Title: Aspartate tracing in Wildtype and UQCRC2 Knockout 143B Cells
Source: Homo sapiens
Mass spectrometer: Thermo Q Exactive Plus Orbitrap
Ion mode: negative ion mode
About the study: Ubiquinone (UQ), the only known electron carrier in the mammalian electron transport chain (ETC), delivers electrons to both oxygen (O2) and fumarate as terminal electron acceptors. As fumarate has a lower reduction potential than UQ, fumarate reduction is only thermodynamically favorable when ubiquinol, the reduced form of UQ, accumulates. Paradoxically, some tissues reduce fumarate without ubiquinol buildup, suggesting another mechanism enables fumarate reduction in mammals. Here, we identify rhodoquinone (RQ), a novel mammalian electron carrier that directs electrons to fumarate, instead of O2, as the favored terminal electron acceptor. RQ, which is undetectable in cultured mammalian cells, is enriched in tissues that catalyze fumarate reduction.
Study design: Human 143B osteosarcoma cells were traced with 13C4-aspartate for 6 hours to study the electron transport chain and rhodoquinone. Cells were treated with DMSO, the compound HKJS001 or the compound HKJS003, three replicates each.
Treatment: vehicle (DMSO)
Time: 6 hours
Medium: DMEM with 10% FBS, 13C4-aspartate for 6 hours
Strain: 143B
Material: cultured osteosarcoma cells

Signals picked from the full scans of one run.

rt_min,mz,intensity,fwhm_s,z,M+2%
7.32,144.073,3.0e4,48,-,-
7.32,130.058,2.6e4,9,-,-
7.32,187.107,2.4e4,16,-,-
7.35,114.934,3.6e4,29,-,-
7.35,157.131,3.6e4,23,-,-
7.35,204.912,3.0e4,15,-,-
7.35,113.096,2.5e4,13,-,-
7.37,164.037,1.9e5,15,-,-
7.37,140.964,5.5e4,41,-,-
7.40,245.114,5.0e4,20,-,-
7.40,233.077,3.4e4,13,-,-
7.40,140.034,2.8e4,10,-,-
7.40,282.034,2.6e4,22,-,-
7.40,186.019,2.4e4,6,-,-
7.42,360.011,2.4e4,23,-,-
7.42,366.108,3.7e4,17,-,-
7.44,71.012,8.8e4,23,-,-
7.44,108.020,4.5e4,12,-,-
7.44,290.088,3.7e4,17,-,-
7.44,102.063,2.4e4,7,-,-
7.47,242.051,6.6e4,20,-,-
7.47,143.034,5.7e4,54,-,-
7.47,239.003,5.1e4,19,-,-
7.47,125.899,4.7e4,9,-,-
7.47,120.044,3.0e4,22,-,-
7.49,367.105,1.6e5,13,1,-
7.49,323.079,1.2e5,13,-,-
7.49,361.007,8.0e4,20,1,-
7.49,162.958,3.6e4,12,-,-
7.49,322.082,3.3e4,12,-,-
7.49,211.170,2.9e4,51,-,-
7.49,153.016,2.8e4,15,-,-
7.52,145.050,1.0e5,7,-,-
7.52,283.030,7.9e4,21,1,-
7.52,157.116,7.0e4,34,-,-
7.52,148.050,6.0e4,7,-,-
7.52,121.051,5.7e4,12,-,-
7.52,134.035,4.9e4,6,-,-
7.52,122.035,4.5e4,7,-,-
7.52,150.066,4.1e4,12,-,-
7.52,105.044,4.0e4,15,-,-
7.52,81.044,3.7e4,17,-,-
7.54,113.023,1.3e5,35,-,-
7.54,204.912,2.3e4,9,-,-
7.57,117.927,5.3e4,105,-,-
7.57,108.020,4.5e4,6,-,-
7.57,88.003,3.1e4,25,-,-
7.57,306.048,3.1e4,18,1,-
7.57,107.933,2.8e4,25,-,-
7.57,142.094,2.6e4,13,-,-
7.57,94.992,2.5e4,39,-,-
7.57,186.084,2.5e4,7,-,-
7.59,125.899,4.4e4,6,-,-
7.59,355.098,3.4e4,36,-,-
7.59,113.096,3.1e4,22,-,-
7.59,109.028,2.6e4,10,-,-
7.59,166.086,2.6e4,7,-,-
7.59,127.896,2.3e4,7,-,-
7.61,267.025,5.7e4,13,-,-
7.61,194.939,5.2e4,36,-,-
7.61,184.097,2.9e4,28,-,-
7.61,165.091,2.4e4,19,-,-
7.64,377.142,3.7e4,42,-,-
7.64,99.019,3.2e4,39,-,-
7.64,99.924,2.7e4,22,-,-
7.64,201.149,2.5e4,17,-,-
7.66,211.000,1.0e5,16,-,-
7.66,167.020,8.6e4,19,-,-
7.66,253.093,6.9e4,16,-,-
7.66,369.120,5.2e4,10,1,-
7.66,162.959,4.0e4,9,-,-
7.66,320.092,3.3e4,16,-,-
7.66,108.020,3.1e4,6,-,-
7.66,141.018,2.8e4,15,-,-
7.69,96.976,7.1e4,110,-,-
7.69,125.898,4.4e4,7,-,-
7.69,211.169,3.0e4,20,-,-
7.69,114.935,2.9e4,17,-,-
7.71,371.136,8.6e4,15,-,-
7.71,268.071,5.4e4,21,-,-
7.71,134.959,5.1e4,42,-,-
7.71,165.055,3.5e4,25,-,-
7.71,137.939,3.2e4,13,-,-
7.71,153.055,2.4e4,16,-,-
7.74,203.053,1.4e5,12,-,-
7.74,206.046,9.4e4,41,-,-
7.74,91.029,8.4e4,16,-,-
7.74,163.060,6.3e4,28,-,-
7.74,221.051,6.3e4,9,-,-
7.74,132.983,4.3e4,41,-,-
7.74,159.129,4.1e4,41,-,-
7.74,168.910,4.0e4,39,-,-
7.74,243.033,3.9e4,10,-,-
7.74,252.066,3.8e4,33,-,-
7.74,150.055,2.6e4,10,-,-
7.74,178.086,2.5e4,15,-,-
7.74,157.058,2.5e4,42,-,-
7.76,74.992,1.3e5,109,-,-
7.76,108.020,4.1e4,7,-,-
7.76,243.046,3.6e4,10,-,-
